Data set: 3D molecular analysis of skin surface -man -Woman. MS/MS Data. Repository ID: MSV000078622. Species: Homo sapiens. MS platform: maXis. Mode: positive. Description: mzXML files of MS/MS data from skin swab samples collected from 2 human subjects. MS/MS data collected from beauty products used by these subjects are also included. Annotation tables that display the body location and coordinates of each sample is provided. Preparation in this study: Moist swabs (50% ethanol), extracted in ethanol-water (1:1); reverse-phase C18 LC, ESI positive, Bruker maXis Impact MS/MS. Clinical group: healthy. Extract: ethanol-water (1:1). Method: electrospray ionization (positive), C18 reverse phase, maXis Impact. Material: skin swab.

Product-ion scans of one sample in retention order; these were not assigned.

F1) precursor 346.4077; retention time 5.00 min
[106.070] 60
[123.908] 31
[130.102] 22
[168.066] 100
[188.933] 64
[211.127] 57
[227.195] 69
[232.122] 22
[240.086] 79
[241.232] 60
[269.984] 84
[275.122] 64
[284.076] 86
[288.084] 86
[288.933] 67
[290.844] 33
[293.033] 72
[305.160] 79
[311.207] 52
[327.208] 83
[344.161] 72

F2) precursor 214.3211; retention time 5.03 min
[139.006] 74
[150.928] 36
[150.994] 13
[157.002] 90
[157.084] 87
[157.841] 43
[170.082] 100
[170.150] 54
[171.106] 84
[176.093] 79
[183.085] 71
[184.088] 34
[185.101] 59
[191.147] 61
[198.116] 57
[209.854] 85
[212.207] 66

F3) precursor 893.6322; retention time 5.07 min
[155.118] 36
[177.054] 66
[201.055] 59
[203.066] 36
[243.121] 30
[246.075] 32
[254.013] 32
[257.118] 37
[326.148] 41
[339.177] 41
[355.116] 100
[381.174] 43
[411.910] 30
[414.932] 35
[430.045] 39
[455.268] 31
[505.224] 33
[506.215] 36
[522.234] 36
[802.018] 46
[889.457] 34
[891.877] 40

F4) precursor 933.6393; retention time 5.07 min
[177.050] 66
[207.064] 70
[223.086] 68
[225.094] 84
[275.991] 70
[278.141] 79
[280.982] 68
[293.085] 79
[325.175] 71
[495.270] 93
[509.013] 88
[564.233] 89
[583.313] 100
[616.186] 77
[638.308] 71
[748.073] 79
[802.333] 68
[806.035] 71
[845.506] 71
[880.403] 80
[930.068] 88
[931.489] 75

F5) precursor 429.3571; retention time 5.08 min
[176.021] 54
[195.118] 66
[219.133] 53
[228.029] 71
[235.106] 60
[273.169] 66
[281.036] 85
[282.091] 81
[287.791] 65
[295.126] 53
[298.121] 62
[300.131] 69
[311.197] 53
[314.160] 68
[325.211] 100
[336.135] 72
[342.159] 62
[371.231] 54
[385.154] 63
[409.257] 66
[411.288] 59
[415.212] 56

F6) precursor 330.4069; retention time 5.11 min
[103.061] 28
[130.048] 27
[133.102] 20
[168.981] 26
[197.113] 20
[228.231] 21
[241.199] 29
[250.269] 22
[256.965] 22
[257.994] 25
[259.238] 22
[263.081] 20
[264.271] 40
[267.115] 21
[271.166] 21
[277.186] 28
[277.276] 20
[294.276] 100
[312.282] 34
[315.386] 24
[325.962] 25
[328.153] 30

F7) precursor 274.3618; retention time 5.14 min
[101.019] 21
[109.102] 20
[123.112] 18
[141.088] 18
[149.132] 20
[151.033] 22
[164.980] 28
[186.958] 23
[195.137] 18
[205.013] 20
[211.130] 21
[213.139] 21
[214.203] 21
[226.257] 21
[228.116] 25
[237.194] 20
[238.250] 19
[255.245] 18
[256.264] 100
[257.160] 22
[257.265] 19
[272.292] 20

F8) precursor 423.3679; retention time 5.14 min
[110.010] 56
[141.012] 52
[152.042] 50
[171.133] 100
[201.146] 56
[204.934] 48
[219.118] 49
[239.040] 58
[243.165] 44
[250.918] 52
[267.981] 50
[315.375] 47
[320.050] 50
[333.201] 50
[341.887] 50
[352.234] 48
[379.176] 50
[404.248] 49
[411.716] 66
[420.288] 59
[421.214] 49
[423.371] 59

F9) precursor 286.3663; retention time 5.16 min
[144.098] 18
[154.929] 13
[211.162] 11
[222.774] 20
[229.011] 20
[243.233] 18
[249.184] 18
[251.195] 9
[262.997] 10
[263.026] 29
[268.261] 100
[269.066] 6
[269.261] 30
[273.011] 10

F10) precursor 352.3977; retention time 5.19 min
[97.064] 88
[133.100] 100
[135.007] 27
[142.983] 56
[198.939] 76
[209.097] 51
[214.842] 56
[217.094] 54
[225.157] 83
[231.062] 31
[256.108] 71
[261.155] 47
[271.173] 59
[275.916] 66
[292.112] 19
[313.294] 95
[330.139] 32
[330.899] 56
[345.736] 41
[347.904] 25
[350.176] 47
[350.846] 31

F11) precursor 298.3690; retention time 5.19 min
[102.092] 21
[169.123] 22
[170.121] 30
[209.178] 18
[221.020] 24
[229.031] 22
[236.157] 14
[250.254] 28
[257.248] 26
[279.241] 38
[280.263] 100
[281.263] 59
[282.274] 24

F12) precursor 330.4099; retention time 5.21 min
[125.097] 20
[125.128] 24
[137.094] 21
[183.139] 23
[203.180] 17
[207.994] 18
[211.093] 18
[247.107] 19
[265.272] 16
[269.170] 32
[272.210] 19
[274.226] 11
[278.152] 20
[288.910] 17
[291.011] 10
[293.171] 17
[294.201] 14
[294.278] 100
[295.287] 19
[296.283] 14
[312.277] 15
[313.284] 22

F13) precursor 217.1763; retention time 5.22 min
[97.105] 67
[130.998] 69
[135.005] 69
[145.097] 100
[147.064] 66
[153.945] 60
[173.009] 81
[174.992] 79
[186.102] 78
[199.133] 79
[215.064] 84
[215.256] 83

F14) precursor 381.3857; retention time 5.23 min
[177.127] 86
[195.007] 88
[200.156] 76
[207.953] 98
[219.015] 100
[219.204] 90
[228.152] 94
[261.145] 70
[277.952] 70
[281.179] 76
[298.059] 82
[303.190] 94
[321.208] 78
[321.664] 78
[338.236] 80
[340.865] 86
[347.169] 76
[349.226] 86
[361.197] 74
[363.167] 86
[376.190] 98
[379.249] 88

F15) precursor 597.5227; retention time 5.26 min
[125.096] 35
[173.048] 34
[219.086] 35
[227.125] 31
[257.099] 40
[267.157] 35
[267.879] 32
[287.146] 36
[309.255] 29
[409.220] 35
[428.190] 41
[430.239] 35
[440.536] 39
[447.013] 30
[450.187] 47
[451.040] 38
[458.999] 32
[489.102] 31
[566.376] 35
[569.302] 34
[583.313] 40
[595.345] 100

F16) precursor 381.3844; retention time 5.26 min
[110.069] 58
[123.128] 75
[197.121] 59
[205.082] 81
[225.231] 56
[226.047] 58
[237.976] 47
[309.175] 69
[319.181] 47
[341.181] 58
[345.203] 56
[345.240] 42
[347.217] 53
[359.886] 45
[379.222] 53
[379.251] 100

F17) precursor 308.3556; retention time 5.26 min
[113.060] 73
[114.073] 55
[115.038] 73
[153.023] 100
[157.092] 82
[171.094] 71
[179.988] 84
[189.091] 93
[195.095] 82
[222.115] 27
[227.056] 53
[242.132] 75
[242.929] 40
[245.073] 95
[249.175] 67
[250.152] 64
[258.866] 85
[261.064] 31
[264.079] 53
[298.131] 24
[305.171] 78
[306.267] 89

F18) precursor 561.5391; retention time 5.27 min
[121.103] 90
[149.102] 92
[207.119] 73
[217.140] 66
[221.075] 69
[252.114] 69
[265.144] 66
[271.022] 88
[275.192] 66
[283.181] 66
[342.944] 76
[349.210] 88
[371.239] 75
[379.896] 71
[388.905] 68
[389.234] 78
[461.744] 75
[504.046] 98
[513.936] 68
[515.611] 100
[517.076] 73
[559.336] 68

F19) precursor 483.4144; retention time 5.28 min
[99.044] 48
[102.966] 73
[198.981] 45
[227.200] 56
[244.946] 59
[271.025] 63
[290.797] 73
[294.214] 56
[296.149] 53
[301.944] 77
[306.135] 72
[315.120] 75
[339.221] 72
[357.158] 52
[372.202] 81
[387.164] 70
[404.000] 44
[425.337] 63
[428.252] 81
[451.746] 100
[463.306] 69
[481.247] 78

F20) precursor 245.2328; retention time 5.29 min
[160.132] 100
[165.161] 86
[198.073] 98
[199.122] 66
[201.095] 64
[203.958] 55
[207.064] 89
[212.111] 95
[217.965] 9
[225.144] 46
[229.224] 91
[237.118] 62
[240.871] 68
[243.016] 73
[243.162] 96
[243.233] 82

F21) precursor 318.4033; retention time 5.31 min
[105.073] 57
[129.051] 43
[135.836] 28
[150.064] 51
[193.161] 69
[195.029] 75
[258.973] 15
[261.152] 89
[273.169] 79
[277.104] 85
[279.693] 44
[280.259] 57
[300.307] 100
[305.064] 46
[316.192] 64
[316.245] 71
[316.312] 54

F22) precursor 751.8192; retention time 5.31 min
[126.051] 20
[158.953] 27
[159.073] 20
[226.089] 18
[233.072] 18
[240.127] 18
[268.255] 19
[279.088] 22
[279.174] 18
[335.297] 18
[353.217] 22
[374.899] 24
[388.086] 22
[389.145] 21
[393.310] 100
[409.266] 22
[415.241] 29
[431.252] 20
[534.208] 18
[541.320] 18
[663.940] 20
[676.153] 22

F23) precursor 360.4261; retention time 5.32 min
[153.090] 90
[203.078] 70
[205.099] 68
[223.083] 57
[233.115] 60
[241.218] 68
[270.914] 65
[284.117] 67
[314.207] 71
[358.243] 100

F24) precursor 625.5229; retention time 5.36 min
[133.091] 58
[135.081] 68
[137.096] 61
[191.144] 89
[235.805] 70
[265.183] 65
[310.230] 87
[316.996] 56
[326.152] 75
[340.280] 100
[343.217] 56
[357.012] 62
[437.196] 70
[439.444] 67
[509.036] 61
[517.652] 62
[534.296] 61
[537.243] 54
[547.187] 57
[573.179] 68
[623.296] 56
[623.366] 65

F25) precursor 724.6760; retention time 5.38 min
[98.985] 12
[173.926] 14
[207.130] 14
[248.999] 11
[254.134] 16
[301.108] 11
[313.212] 14
[321.943] 12
[331.206] 15
[357.200] 13
[407.251] 11
[425.908] 11
[437.189] 100
[438.194] 34
[439.195] 24
[635.752] 12
[688.409] 11
[704.927] 11
[707.397] 11
[708.090] 12
[721.925] 11
[722.005] 15

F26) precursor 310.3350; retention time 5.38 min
[130.998] 68
[141.036] 32
[146.069] 80
[195.004] 68
[221.031] 88
[223.042] 62
[225.034] 58
[226.808] 32
[236.983] 67
[249.137] 73
[250.172] 77
[263.201] 48
[264.196] 82
[268.258] 50
[278.785] 75
[280.133] 100
[298.829] 72
[307.226] 75

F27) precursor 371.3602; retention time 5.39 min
[96.065] 9
[97.113] 7
[121.092] 5
[141.088] 6
[157.094] 6
[208.769] 6
[217.757] 5
[221.031] 7
[231.123] 5
[235.139] 8
[237.087] 6
[251.798] 6
[255.068] 6
[268.261] 100
[269.271] 32
[310.238] 5
[326.177] 7
[332.159] 7
[343.110] 9
[356.211] 7
[360.196] 8
[369.275] 5

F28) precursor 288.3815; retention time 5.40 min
[95.090] 4
[106.134] 4
[119.088] 4
[123.115] 4
[126.006] 4
[142.978] 4
[144.108] 4
[146.119] 4
[160.144] 4
[198.987] 4
[204.234] 4
[240.096] 4
[240.268] 9
[242.136] 4
[245.077] 4
[246.006] 5
[252.267] 11
[253.269] 7
[268.254] 4
[270.276] 100
[271.281] 15
[272.285] 4

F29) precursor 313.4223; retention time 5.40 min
[95.084] 30
[111.046] 36
[123.117] 39
[151.002] 40
[161.095] 32
[175.146] 33
[189.136] 46
[219.021] 41
[224.116] 44
[253.145] 51
[258.067] 32
[261.219] 31
[266.108] 39
[268.118] 43
[268.262] 100
[269.271] 48
[273.047] 31
[275.202] 48
[279.281] 53
[293.215] 31
[311.124] 44
[311.214] 35

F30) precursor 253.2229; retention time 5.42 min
[106.083] 71
[116.082] 57
[159.181] 86
[177.008] 21
[193.994] 88
[195.071] 43
[195.101] 61
[204.922] 82
[205.150] 86
[205.213] 20
[211.984] 73
[235.130] 36
[251.127] 75
[251.161] 100

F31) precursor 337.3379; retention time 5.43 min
[135.000] 34
[142.921] 29
[185.045] 22
[185.064] 9
[190.053] 32
[200.962] 35
[231.056] 11
[244.181] 25
[244.989] 30
[260.127] 35
[263.007] 25
[267.180] 8
[277.175] 25
[277.209] 18
[280.176] 28
[298.029] 14
[317.066] 17
[325.089] 25
[335.184] 8
[335.214] 100

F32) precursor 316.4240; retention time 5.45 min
[106.083] 87
[116.971] 57
[132.082] 72
[134.001] 56
[135.000] 100
[155.872] 72
[167.078] 64
[222.985] 64
[223.095] 69
[233.224] 72
[247.995] 61
[257.023] 46
[260.185] 56
[268.264] 38
[276.984] 48
[281.196] 61
[282.108] 75
[282.215] 49
[285.070] 64
[292.306] 90
[300.285] 59
[314.326] 46

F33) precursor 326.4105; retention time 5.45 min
[91.055] 23
[123.042] 27
[204.083] 25
[217.035] 27
[220.086] 25
[227.066] 19
[228.246] 12
[234.960] 22
[239.983] 39
[243.146] 14
[254.004] 30
[255.224] 25
[265.141] 17
[266.206] 100
[267.211] 56
[268.266] 45
[268.294] 30
[286.278] 27
[296.293] 23
[303.291] 16
[308.292] 67
[324.188] 29

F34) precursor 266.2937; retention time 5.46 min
[110.977] 68
[135.123] 87
[191.109] 49
[209.875] 51
[220.118] 25
[221.017] 53
[223.036] 53
[225.142] 100
[235.897] 28
[239.025] 78
[241.112] 72
[244.212] 35
[247.166] 56
[248.968] 84
[256.911] 46
[259.767] 57
[261.821] 63

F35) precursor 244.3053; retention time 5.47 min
[91.944] 76
[114.005] 51
[131.089] 100
[135.003] 54
[143.104] 78
[144.025] 81
[154.920] 80
[159.011] 70
[183.141] 64
[189.160] 71
[190.163] 22
[195.068] 97
[199.878] 39
[204.826] 31
[208.042] 49
[208.146] 39
[221.046] 70
[226.221] 78
[227.199] 71
[227.231] 78
[228.204] 53
[242.281] 39

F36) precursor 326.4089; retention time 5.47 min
[82.046] 19
[151.073] 34
[162.059] 32
[170.069] 21
[179.191] 29
[207.102] 35
[230.180] 26
[242.043] 29
[243.162] 35
[245.111] 41
[245.997] 14
[264.963] 32
[266.205] 100
[267.271] 32
[277.717] 16
[278.281] 23
[285.270] 39
[285.302] 27
[287.194] 26
[308.291] 33
[324.182] 27
[324.236] 32

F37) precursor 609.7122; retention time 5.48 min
[119.088] 60
[177.045] 61
[197.044] 70
[199.164] 78
[221.132] 64
[222.115] 70
[249.137] 57
[253.111] 61
[266.108] 63
[266.202] 100
[281.120] 76
[311.953] 63
[344.335] 70
[345.204] 78
[352.253] 73
[368.144] 61
[387.239] 58
[411.140] 73
[418.170] 76
[428.216] 67
[481.240] 75
[507.354] 73

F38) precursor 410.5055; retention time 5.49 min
[108.088] 70
[109.098] 63
[178.962] 67
[198.768] 67
[210.053] 72
[235.921] 84
[246.166] 79
[292.115] 94
[314.316] 67
[321.244] 69
[329.908] 69
[335.213] 82
[336.179] 78
[359.087] 66
[364.328] 82
[367.358] 60
[371.734] 72
[377.736] 88
[393.352] 63
[400.238] 61
[403.693] 76
[408.244] 100

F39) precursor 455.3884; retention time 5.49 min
[145.034] 88
[153.090] 82
[183.069] 74
[184.020] 98
[233.948] 67
[264.986] 65
[279.181] 70
[279.930] 89
[281.236] 63
[283.180] 77
[297.119] 68
[320.100] 67
[320.955] 77
[327.156] 68
[352.757] 86
[367.171] 75
[367.217] 82
[375.218] 75
[393.266] 77
[417.202] 84
[453.241] 100
[453.300] 96

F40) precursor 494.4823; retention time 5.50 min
[124.999] 29
[130.852] 22
[151.918] 24
[168.875] 24
[184.075] 100
[189.933] 33
[191.100] 34
[195.032] 41
[235.173] 45
[237.149] 34
[256.930] 29
[265.300] 27
[273.103] 26
[285.144] 36
[295.188] 30
[335.191] 24
[349.123] 27
[359.023] 29
[375.288] 24
[416.097] 28
[433.159] 29
[437.951] 26

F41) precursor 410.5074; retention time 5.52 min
[132.050] 56
[151.119] 59
[191.111] 60
[242.089] 73
[252.111] 60
[261.152] 57
[271.160] 56
[288.207] 60
[318.983] 65
[321.304] 55
[321.968] 75
[335.213] 87
[348.127] 63
[359.253] 71
[367.372] 99
[369.107] 61
[369.191] 76
[381.229] 60
[393.350] 100
[394.344] 61
[395.249] 61
[408.195] 55

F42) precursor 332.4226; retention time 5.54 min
[153.050] 73
[212.988] 100
[235.198] 63
[241.103] 65
[243.022] 70
[259.171] 81
[261.126] 98
[266.134] 67
[266.975] 43
[270.947] 44
[274.084] 46
[284.295] 70
[287.083] 63
[289.171] 68
[296.298] 75
[297.291] 54
[304.894] 56
[314.284] 73
[314.298] 54
[315.323] 73
[330.215] 67
[330.284] 46

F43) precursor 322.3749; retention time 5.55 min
[85.879] 93
[102.994] 84
[127.038] 69
[184.139] 69
[188.119] 84
[207.142] 48
[208.157] 48
[224.796] 26
[233.896] 100
[261.142] 46
[261.181] 67
[263.120] 25
[265.054] 95
[265.255] 43
[269.116] 62
[291.748] 13
[304.130] 95
[305.161] 51
[320.246] 66

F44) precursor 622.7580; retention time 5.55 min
[123.119] 27
[196.912] 25
[227.051] 23
[254.150] 35
[264.274] 30
[283.152] 20
[300.292] 31
[301.291] 24
[317.212] 23
[322.266] 100
[323.274] 47
[366.093] 23
[414.240] 22
[433.283] 25
[446.307] 30
[457.019] 28
[487.226] 30
[544.686] 25
[552.315] 21
[619.654] 30
[620.279] 22
[620.341] 29

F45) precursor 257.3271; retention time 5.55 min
[102.956] 27
[131.003] 86
[139.070] 73
[146.122] 86
[166.119] 63
[166.980] 24
[196.963] 62
[219.009] 46
[219.216] 73
[223.045] 63
[228.114] 68
[237.188] 92
[239.151] 63
[241.152] 83
[255.125] 100
[255.195] 94
[255.239] 29

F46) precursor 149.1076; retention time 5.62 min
[104.051] 96
[105.032] 75
[105.954] 90
[106.062] 73
[107.071] 100
[112.994] 88
[122.093] 78
[128.947] 67
[130.005] 67
[131.012] 80
[131.055] 67
[133.093] 53
[145.075] 82
[147.086] 86

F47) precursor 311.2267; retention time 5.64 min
[95.981] 44
[107.052] 38
[123.122] 30
[131.083] 42
[135.044] 43
[139.114] 57
[142.939] 100
[149.057] 40
[151.112] 48
[163.987] 45
[177.066] 52
[177.125] 63
[212.187] 48
[226.084] 27
[227.066] 46
[252.111] 50
[269.191] 40
[273.179] 32
[282.068] 51
[284.997] 52
[293.215] 41
[309.183] 26

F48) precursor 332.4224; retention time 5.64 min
[115.051] 71
[137.983] 44
[149.062] 71
[247.210] 75
[263.162] 84
[266.293] 49
[279.264] 84
[284.292] 44
[289.222] 60
[291.106] 22
[296.286] 56
[296.314] 78
[297.298] 67
[309.662] 100
[314.311] 76
[327.098] 67
[330.273] 71

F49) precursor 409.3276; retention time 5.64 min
[135.079] 66
[138.990] 89
[183.934] 49
[184.018] 34
[191.067] 66
[278.241] 89
[307.122] 100
[327.141] 91
[337.801] 34
[348.179] 68
[350.232] 62
[350.347] 55
[366.185] 40
[378.235] 68
[378.332] 53
[390.312] 66
[391.248] 59
[393.274] 68
[401.218] 100
[407.203] 83
[407.268] 85
[407.316] 42

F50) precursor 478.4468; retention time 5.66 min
[96.085] 17
[128.986] 19
[136.926] 22
[216.060] 24
[223.274] 16
[272.965] 20
[280.116] 12
[304.727] 13
[311.124] 16
[329.131] 18
[337.271] 100
[338.278] 25
[339.237] 17
[339.287] 21
[342.698] 13
[366.143] 13
[389.071] 13
[395.131] 13
[395.238] 15
[397.150] 21
[413.154] 28
[420.232] 15

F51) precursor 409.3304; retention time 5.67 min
[121.000] 46
[131.959] 72
[143.069] 91
[152.942] 63
[233.148] 88
[261.223] 56
[261.937] 68
[283.065] 56
[301.198] 51
[301.851] 39
[322.154] 60
[367.362] 68
[369.206] 100
[388.270] 42
[407.280] 70

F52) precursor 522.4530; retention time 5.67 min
[132.983] 24
[177.135] 28
[184.071] 48
[196.120] 21
[272.831] 27
[279.138] 23
[301.080] 22
[309.155] 21
[323.228] 28
[325.133] 23
[337.268] 100
[338.282] 46
[369.283] 22
[369.367] 22
[417.239] 22
[419.103] 22
[432.249] 21
[433.155] 21
[506.297] 22
[519.633] 33
[520.325] 36
[520.409] 23

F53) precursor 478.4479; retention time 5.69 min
[107.087] 21
[154.927] 20
[161.136] 21
[215.145] 30
[235.121] 24
[262.936] 25
[287.191] 21
[292.200] 25
[306.278] 17
[309.165] 20
[313.177] 20
[317.166] 23
[323.216] 17
[325.057] 21
[335.209] 19
[337.274] 100
[338.279] 34
[384.199] 22
[413.168] 28
[414.159] 18
[476.225] 22
[476.359] 28

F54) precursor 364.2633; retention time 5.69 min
[88.909] 71
[109.059] 17
[113.963] 67
[120.085] 56
[216.174] 94
[220.142] 77
[223.134] 69
[228.995] 60
[235.164] 100
[254.274] 96
[259.159] 67
[265.112] 77
[307.111] 21
[341.128] 67

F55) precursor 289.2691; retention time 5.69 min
[128.108] 65
[144.101] 81
[145.997] 10
[150.980] 60
[160.134] 42
[187.059] 62
[236.894] 48
[237.109] 58
[239.989] 79
[243.097] 100
[246.084] 85
[246.197] 88
[253.193] 23
[269.188] 87
[270.161] 62
[270.214] 65
[270.269] 69
[272.873] 75
[277.051] 63

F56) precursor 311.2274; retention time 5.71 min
[99.080] 100
[107.083] 100
[123.011] 96
[129.053] 24
[141.154] 53
[142.941] 67
[147.140] 10
[149.095] 80
[181.910] 88
[191.139] 80
[194.968] 35
[196.126] 25
[240.093] 88
[272.870] 47
[277.209] 100
[291.198] 73
[295.239] 92
[296.221] 49
[296.293] 80

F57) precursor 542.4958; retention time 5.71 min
[100.993] 39
[124.998] 57
[166.058] 22
[184.071] 100
[193.152] 24
[199.765] 27
[265.174] 26
[302.290] 30
[327.235] 23
[361.270] 30
[409.801] 27
[429.258] 30
[483.244] 22
[483.745] 23
[484.253] 26
[491.315] 27
[509.346] 26
[521.349] 26
[522.326] 31
[526.351] 25
[527.318] 24
[539.404] 32

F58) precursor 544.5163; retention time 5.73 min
[95.085] 7
[100.989] 7
[125.001] 17
[127.000] 8
[158.813] 6
[184.071] 100
[185.076] 8
[201.157] 7
[220.237] 6
[319.193] 7
[324.143] 9
[329.211] 8
[361.275] 8
[423.134] 8
[442.474] 7
[454.068] 8
[459.039] 7
[482.241] 9
[483.245] 9
[507.512] 6
[541.341] 8
[542.318] 17

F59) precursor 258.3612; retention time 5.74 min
[81.031] 33
[94.962] 43
[117.036] 19
[119.101] 45
[133.130] 35
[138.962] 32
[160.132] 30
[183.179] 47
[197.872] 44
[199.057] 43
[217.097] 58
[233.176] 42
[237.023] 35
[239.194] 39
[240.267] 100
[241.264] 38
[256.185] 47
[256.261] 40
[256.300] 73

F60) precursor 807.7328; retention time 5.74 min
[134.086] 66
[146.098] 64
[259.986] 64
[267.125] 68
[366.158] 66
[391.209] 86
[429.230] 73
[441.311] 81
[477.238] 64
[480.857] 63
[510.205] 66
[513.257] 84
[524.234] 86
[551.316] 66
[593.170] 63
[608.030] 68
[694.460] 60
[717.613] 66
[782.451] 69
[796.940] 100
[803.661] 94
[805.496] 77

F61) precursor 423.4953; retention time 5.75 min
[127.110] 8
[131.952] 8
[145.059] 7
[156.002] 6
[232.071] 7
[239.019] 6
[246.026] 7
[267.135] 8
[274.032] 8
[313.203] 8
[320.147] 9
[320.295] 100
[321.298] 32
[322.306] 11
[335.068] 7
[335.221] 8
[337.235] 6
[350.355] 8
[356.126] 7
[381.121] 9
[410.310] 6
[421.363] 6

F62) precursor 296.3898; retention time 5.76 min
[95.085] 35
[151.115] 29
[197.041] 39
[211.093] 31
[232.138] 19
[235.064] 47
[237.112] 33
[239.234] 24
[240.143] 32
[242.976] 22
[246.738] 48
[249.179] 43
[257.241] 36
[263.198] 26
[277.215] 53
[278.129] 23
[279.231] 26
[281.250] 32
[282.045] 29
[282.274] 60
[294.184] 42
[294.248] 100

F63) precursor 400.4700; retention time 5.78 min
[99.043] 19
[123.080] 22
[136.138] 26
[183.843] 29
[211.093] 20
[216.090] 17
[231.039] 23
[239.773] 17
[241.069] 27
[259.258] 19
[280.297] 36
[281.248] 100
[282.249] 42
[311.163] 22
[321.180] 32
[337.118] 25
[354.180] 23
[361.293] 29
[363.160] 32
[367.218] 19
[380.305] 26
[398.231] 34
